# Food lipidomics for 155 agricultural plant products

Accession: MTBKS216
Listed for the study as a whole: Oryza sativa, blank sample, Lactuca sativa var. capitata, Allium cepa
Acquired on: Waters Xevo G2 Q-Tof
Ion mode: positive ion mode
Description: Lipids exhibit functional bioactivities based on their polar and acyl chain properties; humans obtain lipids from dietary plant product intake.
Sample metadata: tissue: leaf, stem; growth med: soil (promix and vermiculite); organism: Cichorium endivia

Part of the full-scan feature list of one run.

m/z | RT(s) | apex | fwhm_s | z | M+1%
780.547 | 687 | 3.1e2 | 2 | - | -
171.148 | 687 | 3.0e2 | 1 | - | -
190.961 | 687 | 6.1e2 | 2 | - | -
1263.154 | 687 | 3.4e2 | 2 | - | -
949.913 | 687 | 3.0e2 | 1 | - | -
716.525 | 687 | 5.7e2 | 3 | - | -
715.512 | 687 | 4.3e2 | 4 | - | -
139.124 | 687 | 3.7e2 | 4 | - | -
697.464 | 688 | 5.2e2 | 3 | - | -
279.162 | 688 | 4.1e2 | 2 | - | -
894.530 | 688 | 3.9e2 | 6 | - | -
171.153 | 688 | 3.1e2 | 1 | - | -
279.159 | 689 | 6.4e2 | 2 | - | -
695.456 | 689 | 5.2e2 | 1 | - | -
207.160 | 689 | 3.6e2 | 2 | - | -
688.493 | 689 | 3.3e2 | 3 | - | -
188.954 | 689 | 5.9e2 | 2 | - | -
873.584 | 689 | 5.4e2 | 2 | - | -
125.107 | 689 | 3.4e2 | 6 | - | -
871.574 | 689 | 1.3e3 | 6 | - | -
190.956 | 689 | 7.6e2 | 2 | - | -
921.865 | 689 | 3.0e2 | 2 | - | -
338.340 | 690 | 4.5e2 | 2 | - | -
129.110 | 690 | 2.9e2 | 2 | - | -
391.281 | 690 | 1.1e3 | 4 | - | -
149.028 | 690 | 9.2e2 | 1 | - | -
241.202 | 690 | 4.1e2 | 2 | - | -
712.498 | 690 | 6.3e2 | 3 | - | -
872.566 | 690 | 5.6e2 | 4 | - | -
169.137 | 690 | 4.9e2 | 7 | - | -
183.149 | 690 | 4.0e2 | 2 | - | -
1275.095 | 691 | 4.2e2 | 3 | - | -
392.286 | 691 | 3.7e2 | 3 | - | -
170.130 | 691 | 1.1e3 | 8 | - | -
241.206 | 691 | 3.5e2 | 3 | - | -
128.107 | 691 | 3.0e2 | 4 | - | -
575.504 | 692 | 3.3e2 | 2 | - | -
427.376 | 692 | 3.0e2 | 3 | - | -
717.443 | 692 | 3.1e2 | 6 | 1 | 57
171.150 | 692 | 3.6e2 | 2 | - | -
714.505 | 692 | 1.2e3 | 11 | 1 | 37
893.532 | 692 | 3.8e2 | 3 | - | -
943.880 | 693 | 5.3e2 | 3 | - | -
338.344 | 693 | 3.2e2 | 1 | - | -
1275.101 | 693 | 4.4e2 | 5 | - | -
690.509 | 693 | 1.3e3 | 1 | 1 | 33
241.201 | 694 | 7.0e2 | 2 | - | -
716.517 | 694 | 5.4e2 | 2 | - | -
129.105 | 694 | 5.0e2 | 2 | - | -
198.161 | 694 | 3.3e2 | 2 | - | -
872.539 | 694 | 7.3e2 | 2 | - | -
167.033 | 694 | 5.4e2 | 4 | - | -
758.561 | 694 | 3.0e2 | 3 | - | -
712.499 | 694 | 5.9e2 | 2 | 1 | 69
1276.106 | 694 | 3.5e2 | 3 | - | -
139.123 | 694 | 4.3e2 | 1 | - | -
114.093 | 694 | 3.1e2 | 4 | - | -
169.136 | 695 | 8.5e2 | 3 | - | -
695.464 | 695 | 5.2e2 | 7 | - | -
691.498 | 695 | 5.2e2 | 3 | - | -
183.150 | 695 | 4.0e2 | 2 | - | -
893.549 | 696 | 8.0e2 | 4 | - | -
873.579 | 696 | 3.7e2 | 5 | - | -
158.154 | 696 | 5.6e2 | 2 | - | -
536.446 | 696 | 3.2e2 | 3 | - | -
149.025 | 696 | 8.1e2 | 1 | - | -
241.206 | 696 | 4.1e2 | 4 | - | -
894.551 | 696 | 3.8e2 | 3 | - | -
188.961 | 697 | 7.8e2 | 7 | - | -
129.103 | 697 | 3.3e2 | 4 | - | -
714.511 | 697 | 1.1e3 | 7 | - | -
171.152 | 697 | 3.4e2 | 2 | - | -
690.495 | 697 | 9.7e2 | 4 | - | -
719.454 | 697 | 3.5e2 | 3 | - | -
690.509 | 698 | 1.1e3 | 16 | 1 | 40
871.583 | 698 | 1.3e3 | 4 | - | -
575.506 | 698 | 3.9e2 | 7 | - | -
183.149 | 698 | 3.3e2 | 2 | - | -
893.541 | 699 | 4.3e2 | 1 | - | -
129.097 | 699 | 3.6e2 | 4 | - | -
169.117 | 699 | 3.3e2 | 3 | - | -
691.503 | 699 | 5.5e2 | 2 | - | -
241.194 | 699 | 3.3e2 | 4 | - | -
171.148 | 700 | 4.1e2 | 2 | - | -
190.954 | 700 | 6.8e2 | 5 | - | -
715.527 | 700 | 5.0e2 | 1 | - | -
688.490 | 700 | 4.7e2 | 6 | - | -
872.589 | 700 | 6.6e2 | 5 | - | -
391.281 | 701 | 1.5e3 | 3 | - | -
692.529 | 701 | 3.8e2 | 1 | - | -
697.465 | 701 | 3.5e2 | 2 | - | -
128.106 | 701 | 3.4e2 | 2 | - | -
167.026 | 702 | 6.2e2 | 2 | - | -
715.518 | 702 | 4.1e2 | 3 | - | -
190.957 | 702 | 6.0e2 | 2 | - | -
118.083 | 702 | 5.2e2 | 3 | - | -
139.119 | 702 | 4.2e2 | 4 | - | -
125.106 | 702 | 3.7e2 | 2 | - | -
695.441 | 702 | 3.4e2 | 2 | - | -
695.469 | 702 | 5.4e2 | 2 | - | -
183.140 | 702 | 4.7e2 | 2 | - | -
338.327 | 702 | 4.3e2 | 2 | - | -
169.125 | 702 | 3.9e2 | 2 | - | -
169.135 | 702 | 3.9e2 | 2 | - | -
125.103 | 702 | 3.4e2 | 2 | - | -
170.127 | 703 | 9.6e2 | 3 | - | -
872.578 | 703 | 5.2e2 | 9 | - | -
139.044 | 703 | 5.0e2 | 1 | - | -
171.144 | 703 | 7.0e2 | 2 | - | -
712.510 | 703 | 4.9e2 | 2 | - | -
392.294 | 703 | 4.0e2 | 5 | - | -
183.147 | 703 | 3.8e2 | 2 | - | -
496.469 | 704 | 3.9e2 | 2 | - | -
190.963 | 704 | 3.8e2 | 2 | - | -
111.090 | 704 | 4.5e2 | 6 | - | -
155.115 | 704 | 3.8e2 | 2 | - | -
697.494 | 704 | 3.3e2 | 3 | - | -
673.481 | 704 | 3.0e2 | 2 | - | -
170.129 | 704 | 1.2e3 | 2 | - | -
241.201 | 705 | 3.2e2 | 2 | - | -
782.588 | 705 | 3.0e2 | 3 | - | -
871.613 | 705 | 7.0e2 | 2 | - | -
147.929 | 705 | 1.1e3 | 13 | - | -
893.545 | 705 | 5.0e2 | 4 | - | -
149.927 | 705 | 9.7e2 | 2 | - | -
167.029 | 706 | 5.7e2 | 3 | - | -
758.577 | 706 | 3.6e2 | 3 | - | -
711.481 | 706 | 3.1e2 | 2 | - | -
716.519 | 706 | 5.4e2 | 2 | - | -
171.147 | 706 | 4.2e2 | 2 | - | -
279.158 | 706 | 3.3e2 | 4 | - | -
495.474 | 706 | 4.4e2 | 2 | - | -
149.021 | 707 | 1.0e3 | 5 | - | -
170.124 | 707 | 8.5e2 | 3 | - | -
128.101 | 707 | 3.4e2 | 3 | - | -
688.484 | 707 | 3.3e2 | 4 | - | -
715.512 | 707 | 5.7e2 | 5 | - | -
712.497 | 707 | 6.9e2 | 6 | - | -
125.105 | 707 | 3.1e2 | 2 | - | -
156.136 | 707 | 3.0e2 | 2 | - | -
691.505 | 708 | 4.0e2 | 2 | - | -
392.289 | 708 | 3.2e2 | 2 | - | -
450.354 | 708 | 5.0e2 | 1 | - | -
199.171 | 708 | 3.0e2 | 3 | - | -
151.122 | 709 | 3.8e2 | 2 | - | -
716.529 | 709 | 3.9e2 | 2 | - | -
715.535 | 709 | 3.6e2 | 2 | - | -
128.105 | 709 | 3.2e2 | 4 | - | -
190.956 | 710 | 8.0e2 | 14 | - | -
1387.292 | 710 | 3.5e2 | 2 | - | -
893.554 | 710 | 3.4e2 | 2 | - | -
338.346 | 710 | 3.3e2 | 3 | - | -
155.116 | 710 | 3.0e2 | 5 | - | -
241.204 | 710 | 4.1e2 | 2 | - | -
118.081 | 710 | 6.1e2 | 2 | - | -
129.101 | 710 | 5.6e2 | 3 | - | -
872.603 | 710 | 3.3e2 | 4 | - | -
871.580 | 711 | 7.8e2 | 5 | 1 | 71
125.106 | 711 | 7.4e2 | 1 | - | -
758.574 | 711 | 4.2e2 | 2 | - | -
695.473 | 711 | 4.4e2 | 3 | - | -
147.932 | 712 | 1.0e3 | 1 | - | -
170.131 | 712 | 7.2e2 | 3 | - | -
714.511 | 712 | 1.3e3 | 27 | - | -
893.544 | 712 | 4.5e2 | 8 | - | -
690.515 | 712 | 7.8e2 | 2 | - | -
712.515 | 712 | 4.6e2 | 2 | - | -
111.089 | 712 | 3.8e2 | 3 | - | -
391.282 | 713 | 1.4e3 | 10 | - | -
167.033 | 713 | 5.3e2 | 2 | - | -
695.452 | 713 | 4.6e2 | 4 | - | -
114.089 | 713 | 3.0e2 | 6 | - | -
149.929 | 714 | 1.1e3 | 3 | - | -
279.153 | 714 | 4.4e2 | 2 | - | -
151.119 | 714 | 3.9e2 | 1 | - | -
895.558 | 714 | 4.6e2 | 2 | - | -
715.523 | 714 | 4.2e2 | 2 | - | -
575.493 | 715 | 4.8e2 | 1 | - | -
716.513 | 715 | 3.7e2 | 2 | - | -
690.517 | 715 | 9.5e2 | 2 | - | -
716.523 | 715 | 5.1e2 | 5 | - | -
128.105 | 715 | 4.4e2 | 2 | - | -
149.021 | 715 | 1.1e3 | 4 | - | -
279.157 | 715 | 5.9e2 | 2 | - | -
989.953 | 715 | 4.2e2 | 2 | - | -
719.480 | 715 | 3.6e2 | 2 | - | -
712.488 | 716 | 5.5e2 | 1 | - | -
207.157 | 716 | 4.9e2 | 4 | - | -
241.204 | 716 | 3.9e2 | 5 | - | -
780.546 | 716 | 5.3e2 | 1 | - | -
156.108 | 716 | 3.5e2 | 2 | - | -
183.145 | 716 | 3.2e2 | 3 | - | -
171.148 | 716 | 3.2e2 | 4 | - | -
536.442 | 716 | 4.4e2 | 7 | - | -
392.292 | 717 | 4.8e2 | 2 | - | -
949.922 | 717 | 3.7e2 | 1 | - | -
719.468 | 717 | 3.4e2 | 2 | - | -
871.580 | 717 | 1.1e3 | 3 | - | -
118.081 | 717 | 5.2e2 | 1 | - | -
151.119 | 717 | 4.2e2 | 3 | - | -
